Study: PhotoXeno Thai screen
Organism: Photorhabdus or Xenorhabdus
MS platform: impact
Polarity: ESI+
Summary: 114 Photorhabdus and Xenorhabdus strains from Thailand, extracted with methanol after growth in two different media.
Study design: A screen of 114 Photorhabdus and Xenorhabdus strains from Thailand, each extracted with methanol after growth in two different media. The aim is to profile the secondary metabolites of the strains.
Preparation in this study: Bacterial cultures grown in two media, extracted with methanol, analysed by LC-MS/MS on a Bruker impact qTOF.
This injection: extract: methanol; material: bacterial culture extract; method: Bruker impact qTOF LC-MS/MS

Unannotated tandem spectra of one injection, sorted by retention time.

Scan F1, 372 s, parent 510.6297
133.0856: 100
147.1124: 17
177.1125: 60
221.1384: 21
228.0974: 55
299.1718: 18
327.1678: 59
388.2565: 57
426.2351: 48
427.2349: 16

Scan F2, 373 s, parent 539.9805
131.0696: 8
133.0853: 100
134.0887: 7
177.1120: 40
221.1384: 11
283.1749: 7
327.2014: 8
371.2284: 6
415.2523: 6
539.9830: 16

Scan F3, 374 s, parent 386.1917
100.0742: 7
110.0590: 100
111.0431: 8
111.0625: 7
128.0698: 12
146.0805: 89
147.0827: 6
163.0753: 5
212.0835: 5
241.1220: 30

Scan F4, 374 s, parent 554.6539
131.0698: 8
133.0853: 100
155.0987: 6
175.0957: 7
177.1121: 37
221.1382: 10
239.1484: 7
371.2278: 8
415.2523: 7
554.6597: 14

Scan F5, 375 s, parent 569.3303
133.0854: 26
177.1121: 10
213.1595: 3
326.2437: 100
327.2471: 17
340.2590: 5
358.2709: 3
426.2479: 6
439.3273: 35
440.3308: 9

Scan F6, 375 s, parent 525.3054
131.0688: 13
133.0855: 100
144.0756: 10
177.1121: 56
221.1378: 10
283.1752: 10
371.2279: 10
387.2294: 21
406.2693: 10
525.3063: 23

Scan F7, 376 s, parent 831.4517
110.0591: 18
133.0852: 37
146.0806: 100
147.0835: 8
177.1118: 17
221.1388: 7
402.2283: 6
422.2537: 9
425.2124: 4
831.4527: 27

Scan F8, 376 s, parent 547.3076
133.0867: 44
177.1116: 22
398.2531: 16
411.2608: 21
422.2551: 100
422.7561: 42
423.2574: 16
426.2481: 67
426.7487: 47
427.2510: 15

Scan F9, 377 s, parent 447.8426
100.1109: 27
102.0659: 22
133.0849: 40
142.0856: 25
144.0763: 31
188.1023: 20
213.1598: 34
308.1626: 21
326.2439: 100
340.2603: 34

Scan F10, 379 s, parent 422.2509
100.1110: 17
114.0906: 14
118.0673: 34
142.0858: 17
149.0226: 33
305.2136: 28
398.2521: 99
398.7548: 58
404.2531: 21
422.2553: 100

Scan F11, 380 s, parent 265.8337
107.0479: 55
130.0644: 44
188.0705: 44
192.0932: 46
203.0881: 40
220.0873: 69
222.1290: 98
227.1062: 65
239.1549: 100
250.1224: 47

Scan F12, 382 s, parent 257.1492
107.0479: 46
115.0540: 19
128.0619: 36
129.0690: 89
135.0438: 22
136.0624: 68
156.0802: 98
214.0681: 37
229.0966: 26
230.1051: 100

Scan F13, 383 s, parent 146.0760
96.0450: 22
98.0586: 49
99.0661: 59
100.0746: 62
110.0601: 100
111.0421: 34
111.0615: 23
118.9261: 24
128.0680: 20
134.9175: 24

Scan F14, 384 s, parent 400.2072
110.0590: 100
111.0431: 9
111.0623: 6
128.0698: 6
135.0436: 4
146.0806: 70
147.0831: 5
213.0908: 17
214.0943: 2
255.1378: 9

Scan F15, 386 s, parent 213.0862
98.0592: 17
103.0537: 19
107.0481: 100
135.0425: 42
141.0692: 17
152.0619: 43
165.0699: 48
166.0761: 13
167.0845: 19
177.0698: 21

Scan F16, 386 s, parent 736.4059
110.0597: 21
133.0849: 84
146.0814: 66
147.0834: 9
155.0987: 15
177.1122: 30
199.1251: 12
221.1373: 19
265.1649: 10
736.4125: 100

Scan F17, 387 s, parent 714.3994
110.0591: 26
133.0848: 59
146.0804: 100
147.0834: 13
177.1118: 31
221.1388: 12
243.1514: 10
255.1368: 9
712.4922: 10
714.4043: 8

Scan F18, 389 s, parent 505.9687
102.0663: 37
124.0799: 42
133.0853: 100
146.0930: 21
155.0986: 47
177.1121: 69
199.1252: 30
221.1382: 32
243.1516: 19
265.1648: 13

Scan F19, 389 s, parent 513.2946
102.0659: 26
124.0796: 32
133.0854: 100
144.0762: 51
146.0928: 25
155.0982: 23
166.0898: 50
177.1119: 62
188.1031: 37
221.1380: 27

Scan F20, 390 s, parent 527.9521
124.0798: 9
133.0852: 28
144.0760: 16
166.0897: 15
177.1118: 15
188.1026: 13
210.1170: 12
221.1376: 7
525.9499: 8
527.9562: 100

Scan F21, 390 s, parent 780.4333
133.0858: 44
146.0809: 19
166.0886: 12
177.1121: 22
199.1255: 7
230.1969: 9
358.2705: 7
777.9587: 11
778.4628: 7
780.4370: 100

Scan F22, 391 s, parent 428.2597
100.1106: 8
114.1278: 5
188.0701: 7
283.7044: 6
313.2285: 18
313.7294: 6
376.7453: 7
406.2687: 100
406.7707: 41
407.2700: 8

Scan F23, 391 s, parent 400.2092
100.0746: 14
110.0592: 66
111.0432: 6
128.0697: 25
135.0432: 9
146.0807: 100
147.0831: 5
213.0908: 56
214.0949: 9
255.1376: 30

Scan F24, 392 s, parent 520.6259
102.0663: 34
124.0800: 34
133.0853: 100
146.0931: 25
155.0984: 46
177.1121: 63
199.1254: 26
221.1381: 36
243.1523: 17
265.1645: 13

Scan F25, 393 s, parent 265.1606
133.0505: 62
148.0623: 82
149.0675: 48
161.0711: 76
174.0775: 37
175.0862: 66
191.0848: 40
192.0947: 41
217.1327: 100
218.1370: 37

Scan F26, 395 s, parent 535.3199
102.0662: 34
124.0796: 37
133.0853: 100
146.0929: 28
155.0985: 45
177.1121: 70
199.1248: 38
221.1384: 40
243.1514: 22
265.1648: 12

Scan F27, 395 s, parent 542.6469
102.0661: 24
124.0798: 37
133.0854: 100
144.0764: 40
155.0980: 29
157.0644: 28
166.0897: 46
177.1124: 66
188.1031: 32
221.1386: 23

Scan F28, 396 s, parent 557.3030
124.0800: 28
133.0853: 100
144.0762: 43
166.0899: 47
177.1121: 56
188.1029: 42
210.1162: 29
221.1383: 30
232.1294: 26
557.3080: 89

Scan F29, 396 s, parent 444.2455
188.0701: 8
305.2135: 22
398.2535: 97
398.7551: 39
399.2553: 11
422.2554: 100
422.7553: 34
423.2567: 14
441.2960: 7
444.2481: 7

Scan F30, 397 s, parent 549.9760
102.0665: 27
124.0799: 33
133.0853: 100
146.0929: 20
155.0984: 48
177.1121: 61
199.1250: 32
221.1382: 36
243.1514: 21
265.1645: 14

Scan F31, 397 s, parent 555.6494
102.0664: 26
124.0799: 26
133.0851: 100
144.0761: 43
166.0899: 46
177.1121: 68
188.1029: 34
210.1151: 25
221.1382: 30
232.1289: 21

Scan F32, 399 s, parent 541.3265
102.0657: 11
124.0794: 9
129.0684: 10
133.0851: 20
144.0756: 6
146.0933: 5
157.0646: 100
158.0682: 15
177.1127: 5
276.0680: 5

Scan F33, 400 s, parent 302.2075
95.0587: 6
98.9831: 29
152.1061: 3
165.1028: 6
256.1692: 4
258.1859: 3
260.1655: 4
286.1804: 3
300.1714: 7
302.2115: 100

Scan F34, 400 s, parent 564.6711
102.0665: 28
124.0798: 33
133.0853: 100
146.0935: 22
155.0990: 37
177.1121: 62
199.1254: 27
221.1381: 31
243.1514: 17
265.1655: 15

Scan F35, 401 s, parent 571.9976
102.0669: 28
124.0802: 47
133.0858: 100
144.0770: 25
146.0925: 29
155.0978: 37
166.0901: 37
177.1120: 64
188.1029: 34
221.1382: 45

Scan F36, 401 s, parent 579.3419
102.0663: 24
124.0798: 34
133.0853: 100
146.0935: 19
155.0987: 41
177.1122: 73
199.1253: 34
221.1384: 43
243.1516: 20
265.1652: 17

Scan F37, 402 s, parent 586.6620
124.0800: 25
133.0854: 100
144.0763: 33
146.0930: 29
166.0898: 44
177.1122: 67
188.1031: 37
210.1171: 29
221.1381: 28
586.6608: 30

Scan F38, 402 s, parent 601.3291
102.0663: 26
124.0796: 31
133.0853: 100
144.0762: 43
166.0900: 48
177.1123: 69
188.1034: 42
210.1158: 31
221.1387: 36
601.3347: 70

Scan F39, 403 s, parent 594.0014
102.0664: 37
124.0796: 38
133.0852: 100
146.0931: 23
155.0983: 43
177.1122: 71
199.1255: 34
221.1382: 39
243.1518: 24
265.1647: 20

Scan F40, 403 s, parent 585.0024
102.0660: 35
124.0793: 41
133.0854: 100
144.0758: 26
146.0927: 29
155.0981: 25
166.0907: 26
177.1119: 74
221.1376: 33
303.0989: 100

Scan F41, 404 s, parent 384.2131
105.0686: 29
114.0896: 23
136.9744: 100
146.0816: 34
154.9846: 24
214.9882: 36
225.0908: 36
227.1059: 28
297.1877: 26
361.2016: 24

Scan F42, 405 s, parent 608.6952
102.0666: 27
124.0800: 35
133.0852: 100
146.0934: 18
155.0986: 36
177.1121: 59
199.1253: 30
221.1385: 39
243.1515: 22
265.1645: 19

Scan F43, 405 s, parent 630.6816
124.0800: 18
133.0853: 74
144.0766: 28
166.0900: 37
177.1119: 40
188.1029: 27
210.1167: 17
221.1383: 20
232.1298: 17
630.6847: 100

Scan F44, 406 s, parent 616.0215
102.0662: 22
124.0803: 29
133.0854: 100
144.0768: 38
155.0985: 27
166.0897: 43
177.1120: 71
188.1029: 37
210.1166: 26
221.1389: 28

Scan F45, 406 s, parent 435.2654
155.0854: 36
183.0804: 87
184.0847: 9
320.2375: 17
320.7390: 8
391.2744: 16
413.2772: 100
413.7782: 48
414.2792: 11
435.2645: 37

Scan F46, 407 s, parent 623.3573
102.0665: 27
124.0801: 34
133.0853: 100
146.0929: 21
155.0984: 39
177.1122: 66
199.1253: 31
221.1385: 40
243.1516: 22
265.1640: 15

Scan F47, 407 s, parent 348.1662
114.0910: 22
117.0681: 24
118.0699: 15
155.0725: 21
172.0753: 29
179.1052: 20
185.1061: 19
213.1032: 100
254.1264: 21
348.1710: 86

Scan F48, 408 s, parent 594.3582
102.0665: 31
124.0800: 32
133.0852: 100
144.0765: 18
146.0934: 18
155.0987: 22
177.1120: 53
188.1036: 20
221.1382: 35
354.2750: 27

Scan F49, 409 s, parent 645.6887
124.0796: 27
133.0851: 100
144.0760: 38
166.0901: 47
177.1120: 53
188.1026: 30
210.1161: 23
221.1390: 31
232.1291: 23
645.6943: 42

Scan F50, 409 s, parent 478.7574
102.0664: 46
124.0797: 49
133.0851: 100
146.0931: 37
155.0983: 44
168.1071: 13
177.1119: 59
199.1249: 20
221.1381: 30
243.1516: 10

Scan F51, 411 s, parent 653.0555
102.0661: 39
124.0797: 39
133.0851: 100
146.0930: 26
155.0986: 57
177.1119: 75
199.1249: 37
221.1382: 49
243.1519: 31
265.1638: 24

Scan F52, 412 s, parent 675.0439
124.0797: 22
133.0852: 100
144.0762: 40
146.0930: 21
166.0900: 40
177.1120: 53
188.1037: 30
210.1165: 30
221.1384: 36
675.0459: 60

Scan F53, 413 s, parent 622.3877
102.0658: 37
120.0804: 26
124.0801: 33
133.0855: 100
144.0771: 24
177.1110: 35
233.1641: 36
261.1587: 33
340.2261: 24
622.3920: 55

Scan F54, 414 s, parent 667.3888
102.0664: 20
124.0799: 36
133.0852: 100
146.0935: 21
155.0987: 38
177.1122: 79
199.1253: 21
221.1377: 43
243.1507: 25
265.1649: 23

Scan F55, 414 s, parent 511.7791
102.0664: 52
124.0799: 54
133.0852: 100
146.0936: 35
155.0984: 37
177.1120: 73
199.1253: 24
221.1380: 24
243.1509: 15
265.1649: 15

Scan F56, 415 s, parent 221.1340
103.0523: 12
107.0493: 17
128.0606: 14
134.9560: 17
137.0217: 12
165.0701: 13
189.0701: 12
190.0762: 15
191.0852: 100
192.0930: 29

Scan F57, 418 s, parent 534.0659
102.0664: 41
124.0801: 48
133.0852: 100
146.0931: 35
155.0984: 36
168.1067: 15
177.1122: 62
199.1257: 25
221.1387: 35
243.1507: 14

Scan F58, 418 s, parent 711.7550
102.0659: 21
124.0799: 30
133.0860: 100
146.0932: 23
155.0989: 36
177.1125: 55
199.1244: 31
221.1388: 35
243.1523: 36
265.1650: 22

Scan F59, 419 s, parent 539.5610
102.0662: 58
124.0798: 62
133.0856: 100
146.0935: 33
155.0991: 29
166.0902: 23
168.1059: 27
177.1125: 69
199.1258: 35
221.1385: 47

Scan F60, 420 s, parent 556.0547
102.0663: 44
124.0799: 52
133.0852: 100
146.0930: 32
155.0987: 40
168.1069: 19
177.1122: 67
199.1253: 31
221.1387: 34
265.1639: 19
